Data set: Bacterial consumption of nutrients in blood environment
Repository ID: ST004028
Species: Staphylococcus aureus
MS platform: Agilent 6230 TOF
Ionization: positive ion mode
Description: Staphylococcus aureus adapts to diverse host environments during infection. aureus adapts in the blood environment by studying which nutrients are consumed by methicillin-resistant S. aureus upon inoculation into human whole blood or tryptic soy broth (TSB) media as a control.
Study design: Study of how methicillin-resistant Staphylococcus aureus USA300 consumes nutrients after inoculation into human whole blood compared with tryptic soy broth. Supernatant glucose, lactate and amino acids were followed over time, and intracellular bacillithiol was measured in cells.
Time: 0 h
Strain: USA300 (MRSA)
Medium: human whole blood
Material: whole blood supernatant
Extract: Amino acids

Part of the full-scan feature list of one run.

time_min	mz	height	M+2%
0.90	616.454	5.4e4	-
0.90	504.329	5.3e4	-
0.92	546.340	9.0e4	-
0.97	595.496	3.3e5	-
0.97	299.262	2.6e5	-
0.97	577.484	2.3e5	-
0.97	617.477	2.1e5	-
0.97	317.272	2.0e5	-
0.97	597.507	1.8e5	-
0.97	593.481	1.7e5	-
0.97	575.468	1.4e5	-
0.97	579.497	1.3e5	-
0.97	281.251	1.1e5	-
0.97	591.464	1.0e5	-
0.97	615.474	8.8e4	-
0.97	612.520	7.7e4	-
0.97	297.249	7.3e4	-
0.97	614.529	6.6e4	-
0.97	315.257	5.7e4	-
0.97	495.405	5.6e4	-
0.97	592.478	5.2e4	-
0.97	610.504	4.9e4	-
0.98	391.290	2.6e7	-
0.98	454.297	7.0e5	-
0.98	413.271	7.0e5	-
0.98	520.439	6.5e5	-
0.98	803.545	6.1e5	15
0.98	521.435	4.3e5	26
0.98	149.024	4.1e5	-
0.98	471.313	3.1e5	-
0.98	619.493	2.7e5	14
0.98	469.392	1.6e5	-
0.98	539.433	1.1e5	-
0.98	519.405	1.0e5	-
0.98	535.404	1.0e5	-
0.98	467.376	8.5e4	-
0.98	537.418	8.3e4	-
0.98	443.404	6.8e4	-
0.98	491.374	6.6e4	-
0.98	561.481	6.2e4	-
